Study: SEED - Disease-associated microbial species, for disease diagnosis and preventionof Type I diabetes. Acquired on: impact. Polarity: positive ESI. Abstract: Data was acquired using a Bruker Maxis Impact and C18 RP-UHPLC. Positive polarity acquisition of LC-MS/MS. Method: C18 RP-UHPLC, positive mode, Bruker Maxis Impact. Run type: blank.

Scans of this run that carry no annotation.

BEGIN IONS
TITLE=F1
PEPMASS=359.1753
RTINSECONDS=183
253.0978 4
236.0898 8
235.0864 100
233.0708 16
218.0786 6
217.0760 78
215.0613 11
199.0654 26
197.0503 4
181.0544 6
END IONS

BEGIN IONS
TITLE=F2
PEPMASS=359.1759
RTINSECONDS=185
253.0943 4
236.0893 10
235.0864 100
233.0707 25
218.0793 7
217.0760 90
215.0601 15
199.0652 35
197.0504 5
181.0525 8
END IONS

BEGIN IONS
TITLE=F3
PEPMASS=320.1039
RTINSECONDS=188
249.1135 31
187.0773 26
181.0511 65
177.0068 25
167.0713 100
159.0804 38
153.0557 24
131.0872 22
116.9864 38
98.9760 79
END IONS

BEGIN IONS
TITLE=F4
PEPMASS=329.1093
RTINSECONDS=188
291.0405 35
267.1567 20
203.0613 31
185.0512 21
181.0503 100
167.0715 40
153.0551 18
149.0609 33
116.9876 27
98.9756 59
END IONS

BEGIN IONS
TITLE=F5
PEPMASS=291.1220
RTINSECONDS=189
291.1221 100
279.1137 7
261.1023 13
243.0921 9
215.0240 15
197.0150 7
181.0485 8
151.0389 7
137.0601 6
109.1008 8
END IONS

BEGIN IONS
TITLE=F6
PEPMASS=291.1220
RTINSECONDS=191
291.1221 100
261.1030 47
243.0922 26
225.0815 10
215.0245 9
197.0119 8
181.0491 12
173.1199 20
155.1079 34
109.1018 39
END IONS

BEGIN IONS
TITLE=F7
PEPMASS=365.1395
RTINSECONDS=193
363.1407 35
349.2021 30
349.1646 57
275.0841 54
258.0847 37
251.0875 41
247.0875 76
231.0932 33
229.0748 46
167.0717 100
END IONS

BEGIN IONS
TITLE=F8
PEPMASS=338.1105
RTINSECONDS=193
338.1088 75
321.0603 63
311.0772 47
294.9203 44
293.0654 88
275.0836 51
249.1152 100
247.0872 91
229.0758 39
167.0711 58
END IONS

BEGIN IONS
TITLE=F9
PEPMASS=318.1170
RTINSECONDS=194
285.1030 45
247.0870 79
243.0921 69
229.0764 49
225.0800 66
181.0505 33
151.0406 65
150.0645 41
149.0610 100
98.9759 51
END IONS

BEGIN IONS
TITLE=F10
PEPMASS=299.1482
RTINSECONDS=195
299.1476 46
297.1693 69
248.0896 13
247.0876 100
237.0924 14
231.0924 32
229.0771 61
213.0807 13
211.0701 23
181.0511 26
END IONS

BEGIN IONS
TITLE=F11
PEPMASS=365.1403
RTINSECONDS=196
363.1409 40
351.2156 22
349.2030 24
349.1657 43
259.0884 19
225.0758 23
181.0519 100
167.0706 34
151.0425 17
137.0609 22
END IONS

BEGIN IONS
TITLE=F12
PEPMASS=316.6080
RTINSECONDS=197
249.1124 9
245.0704 7
187.0770 7
181.0511 10
167.0717 10
151.0408 9
150.0636 13
149.0609 100
105.0343 38
98.9764 10
END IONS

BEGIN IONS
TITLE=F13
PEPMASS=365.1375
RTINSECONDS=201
363.1807 97
363.1443 49
349.2027 59
349.1673 61
295.0806 59
277.0685 51
267.0525 75
181.0517 100
167.0713 94
160.0776 64
END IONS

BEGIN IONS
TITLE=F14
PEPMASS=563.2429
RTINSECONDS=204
563.2440 8
321.1131 3
320.1130 14
319.1095 100
302.1025 6
301.0990 43
267.1588 4
263.0826 22
245.0720 15
227.0610 5
END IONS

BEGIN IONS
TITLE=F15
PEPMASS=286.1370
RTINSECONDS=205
286.1379 56
263.0836 17
257.0981 100
249.0939 32
249.0659 21
245.0712 27
239.0879 20
231.0844 38
229.0953 19
213.0720 16
END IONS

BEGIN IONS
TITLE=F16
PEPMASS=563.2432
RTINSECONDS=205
563.2434 8
321.1143 3
320.1129 14
319.1096 100
302.1024 6
301.0989 44
264.0867 2
263.0825 24
245.0720 16
227.0610 5
END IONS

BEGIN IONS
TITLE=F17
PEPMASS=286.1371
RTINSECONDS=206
286.1363 34
257.0991 100
249.0948 24
249.0672 20
245.0717 33
239.0887 20
231.0833 33
229.0950 22
227.0614 19
125.0607 17
END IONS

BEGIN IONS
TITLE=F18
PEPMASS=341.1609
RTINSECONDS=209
341.1608 100
339.1802 19
323.1871 2
321.1691 2
267.1616 2
263.0833 4
245.0730 4
181.0527 3
163.0767 7
105.0343 7
END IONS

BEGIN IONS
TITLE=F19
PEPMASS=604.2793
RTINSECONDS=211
433.1793 5
417.1732 4
416.1722 20
415.1689 100
281.0938 3
264.0865 5
263.0830 50
246.0759 3
245.0723 30
227.0614 9
END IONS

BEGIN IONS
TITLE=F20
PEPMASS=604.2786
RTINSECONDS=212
433.1792 5
417.1734 4
416.1721 20
415.1687 100
281.0938 3
264.0864 5
263.0830 54
246.0756 3
245.0722 30
227.0615 9
END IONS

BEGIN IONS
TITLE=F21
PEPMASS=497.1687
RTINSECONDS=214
497.1682 95
355.1255 15
291.0934 20
268.0991 78
259.0944 14
185.0489 25
177.0093 16
158.9985 19
133.0660 15
107.0505 100
END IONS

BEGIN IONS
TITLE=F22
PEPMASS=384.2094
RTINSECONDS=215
384.2093 100
382.2034 11
381.7022 22
381.2005 10
291.0944 8
251.0816 7
177.0090 9
158.9989 10
107.0502 35
89.0618 11
END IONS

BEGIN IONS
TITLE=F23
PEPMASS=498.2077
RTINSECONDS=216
355.1250 17
309.1046 14
291.0936 19
268.0997 84
187.1131 15
185.0489 22
177.0085 18
158.9981 16
133.0664 16
107.0503 100
END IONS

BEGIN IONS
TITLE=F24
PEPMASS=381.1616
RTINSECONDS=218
379.2134 100
379.1778 59
365.1965 23
363.1815 24
265.0763 17
237.1606 33
219.1525 24
183.1521 21
158.9988 20
107.0507 56
END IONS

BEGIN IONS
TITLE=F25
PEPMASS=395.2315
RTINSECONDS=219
393.1955 78
379.2087 15
301.1030 25
247.0890 17
221.1412 15
205.1334 22
177.1135 42
133.0874 84
107.0505 30
89.0607 100
END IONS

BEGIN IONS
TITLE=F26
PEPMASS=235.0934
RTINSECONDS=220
235.0905 7
233.0809 100
217.0782 7
215.0265 50
199.0518 7
197.0130 33
179.0039 19
163.0320 8
149.0632 7
105.0357 30
END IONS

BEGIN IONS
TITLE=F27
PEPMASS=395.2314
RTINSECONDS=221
393.1956 84
285.0682 57
267.0594 47
230.0739 25
215.0239 46
197.0154 32
193.0836 34
181.0449 27
149.0616 34
105.0354 100
END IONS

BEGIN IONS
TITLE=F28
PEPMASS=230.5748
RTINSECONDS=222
216.0284 9
215.0254 100
197.0152 72
179.0037 44
160.9932 22
149.0617 26
106.0385 9
105.0356 77
95.0510 10
77.0402 9
END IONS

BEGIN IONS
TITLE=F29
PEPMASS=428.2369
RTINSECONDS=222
428.2369 100
426.2303 7
425.7305 19
425.2283 26
251.0827 7
233.0780 8
232.0746 9
133.0874 5
105.0346 7
89.0615 6
END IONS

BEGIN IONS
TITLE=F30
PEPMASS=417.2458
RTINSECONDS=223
247.0883 43
234.0852 11
233.0815 100
229.0791 20
211.0984 15
181.0520 11
167.0725 15
149.0615 77
133.0875 13
105.0350 30
END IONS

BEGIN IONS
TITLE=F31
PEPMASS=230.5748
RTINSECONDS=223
216.0277 8
215.0251 100
197.0148 75
179.0039 46
160.9931 21
149.0617 25
106.0395 8
105.0358 83
95.0510 12
77.0406 8
END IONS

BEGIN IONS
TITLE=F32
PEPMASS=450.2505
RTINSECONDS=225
450.2504 100
448.2429 4
447.7437 16
447.2408 22
277.0988 3
251.0836 3
233.0753 3
177.1135 3
133.0878 5
89.0614 5
END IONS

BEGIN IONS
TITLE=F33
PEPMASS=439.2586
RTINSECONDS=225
437.2552 100
301.0999 13
285.1232 10
247.0874 17
233.0811 92
231.1020 14
181.0513 12
177.1142 20
133.0869 38
89.0610 39
END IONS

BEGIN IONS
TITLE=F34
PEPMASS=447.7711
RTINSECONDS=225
425.2268 48
301.0980 32
277.0996 47
251.0825 36
240.1145 30
233.0759 44
196.0894 31
177.1146 47
133.0880 100
89.0619 76
END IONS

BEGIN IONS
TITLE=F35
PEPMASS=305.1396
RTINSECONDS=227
305.1400 100
303.1238 5
301.0999 6
263.0819 6
247.0862 6
245.0706 6
229.0784 4
191.1089 6
181.1253 7
163.1140 7
END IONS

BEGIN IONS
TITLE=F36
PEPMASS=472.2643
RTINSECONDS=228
472.2643 100
470.2598 4
469.7567 10
469.2543 18
301.1018 3
277.1013 3
233.0778 3
177.1151 4
133.0879 4
89.0615 5
END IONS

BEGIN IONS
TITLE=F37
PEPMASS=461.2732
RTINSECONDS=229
459.2314 18
333.1253 15
301.0992 19
263.0848 23
261.1076 18
233.0791 30
177.1141 27
144.0784 23
133.0878 100
89.0608 60
END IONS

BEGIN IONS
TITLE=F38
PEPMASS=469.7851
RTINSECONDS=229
468.2708 30
468.2332 15
467.2672 100
449.2565 10
275.0830 10
261.1037 15
177.1149 17
144.0786 10
133.0877 26
89.0613 15
END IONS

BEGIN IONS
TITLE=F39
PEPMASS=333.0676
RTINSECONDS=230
333.0675 100
331.2153 30
331.1562 28
277.1013 26
251.0840 23
247.0898 15
207.0571 25
149.0615 85
137.0606 19
105.0356 39
END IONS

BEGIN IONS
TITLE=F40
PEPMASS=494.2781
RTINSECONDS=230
494.2785 100
492.2700 3
491.7714 8
491.2697 13
469.2583 2
277.1019 2
177.1150 3
144.0791 2
133.0882 4
89.0615 3
END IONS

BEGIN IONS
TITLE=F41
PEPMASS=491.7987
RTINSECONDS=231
489.2691 51
303.1450 41
277.1005 27
251.0832 24
221.1411 22
177.1153 52
166.0942 22
144.0798 47
133.0874 100
89.0613 65
END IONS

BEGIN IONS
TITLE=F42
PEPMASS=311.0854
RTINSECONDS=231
311.0855 19
245.1069 12
218.0259 8
173.0607 8
156.0791 100
156.0137 42
155.0709 8
154.0634 12
108.0460 37
92.0512 22
END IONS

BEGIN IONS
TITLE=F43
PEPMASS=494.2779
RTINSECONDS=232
494.2784 100
492.2721 5
491.7728 10
491.2675 15
267.1613 2
233.0801 3
177.1152 4
144.0782 3
133.0881 8
89.0620 5
END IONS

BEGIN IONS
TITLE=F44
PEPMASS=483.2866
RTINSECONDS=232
481.2782 83
481.2484 100
480.2676 24
465.2524 13
385.0567 32
311.0841 26
177.1135 24
133.0869 40
121.0651 16
89.0618 50
END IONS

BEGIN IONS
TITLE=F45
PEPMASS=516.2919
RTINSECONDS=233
516.2916 100
514.2867 3
513.7859 7
513.2824 10
305.1397 2
277.1063 2
177.1149 2
144.0792 2
133.0873 4
89.0614 3
END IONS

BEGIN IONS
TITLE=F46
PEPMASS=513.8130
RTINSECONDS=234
511.2890 26
511.2577 30
305.1387 26
277.1060 25
240.1155 24
177.1139 66
166.0932 32
144.0794 60
133.0879 100
89.0614 86
END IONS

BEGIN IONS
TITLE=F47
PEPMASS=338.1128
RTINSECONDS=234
338.1147 15
336.1904 100
335.1878 30
312.9323 8
294.9224 17
215.0250 28
197.0140 16
181.0474 10
179.0046 11
107.0509 9
END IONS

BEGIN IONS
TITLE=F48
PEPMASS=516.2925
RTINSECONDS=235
516.2925 100
513.2820 17
513.2415 8
305.1396 41
303.1208 8
277.1072 9
233.0808 14
177.1131 11
133.0879 27
89.0618 21
END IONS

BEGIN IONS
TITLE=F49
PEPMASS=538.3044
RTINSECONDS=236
538.3058 100
536.3001 3
535.7986 5
535.2971 9
277.1051 1
177.1150 2
166.0925 2
144.0792 2
133.0877 4
89.0617 3
END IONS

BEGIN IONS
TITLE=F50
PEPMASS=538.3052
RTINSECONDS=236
538.3057 100
536.2979 3
535.7972 6
535.2982 10
301.0998 4
283.0900 3
177.1147 3
144.0793 3
133.0879 5
89.0614 4
END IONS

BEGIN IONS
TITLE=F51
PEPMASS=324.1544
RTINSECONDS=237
324.1544 90
317.0969 39
306.2097 41
299.0859 40
281.0730 24
277.1005 83
273.1039 21
259.0896 100
241.0772 42
203.0611 20
END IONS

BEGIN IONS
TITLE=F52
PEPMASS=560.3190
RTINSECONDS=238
560.3193 100
558.3127 3
557.8130 5
557.3105 10
337.1111 2
177.1150 3
166.0927 2
144.0786 2
133.0877 5
89.0607 3
END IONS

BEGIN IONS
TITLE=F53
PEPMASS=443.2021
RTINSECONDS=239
443.2046 9
441.2495 6
441.2158 6
295.1102 9
278.1029 12
277.0996 100
260.0928 8
259.0890 67
241.0783 24
223.0653 4
END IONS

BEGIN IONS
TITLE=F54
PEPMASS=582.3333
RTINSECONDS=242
582.3332 100
579.8221 4
579.3543 10
579.3221 11
337.1116 7
267.1613 11
177.1146 6
144.0800 5
133.0876 17
89.0618 8
END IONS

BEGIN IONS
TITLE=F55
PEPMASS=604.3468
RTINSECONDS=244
604.3469 100
601.8412 5
601.3391 7
337.1078 3
291.1612 3
177.1143 4
166.0927 3
144.0799 3
133.0881 8
89.0615 6
END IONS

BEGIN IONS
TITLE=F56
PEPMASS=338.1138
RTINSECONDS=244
338.1125 68
336.1912 100
336.1596 57
335.1861 38
215.0264 21
149.0985 23
123.0837 22
116.9879 25
107.0507 89
98.9769 42
END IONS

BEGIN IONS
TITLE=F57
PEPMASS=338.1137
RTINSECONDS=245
338.1102 41
336.1919 100
335.1860 46
294.9251 24
279.1607 17
231.0553 18
207.0587 20
159.0003 17
107.0870 19
107.0508 60
END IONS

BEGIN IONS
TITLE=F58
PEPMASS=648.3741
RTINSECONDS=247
648.3739 100
645.8655 3
645.3643 8
338.1140 4
337.1101 26
335.1872 6
177.1147 3
144.0791 4
133.0880 7
89.0620 5
END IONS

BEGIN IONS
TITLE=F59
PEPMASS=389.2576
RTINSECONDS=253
389.2567 100
387.2410 17
387.1837 4
373.2057 2
333.1684 2
251.1282 3
247.0909 2
235.0963 4
181.0519 2
125.0968 2
END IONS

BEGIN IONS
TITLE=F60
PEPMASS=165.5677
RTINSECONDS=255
141.0276 7
137.0300 7
105.0397 9
102.9716 17
95.0530 8
84.9617 100
END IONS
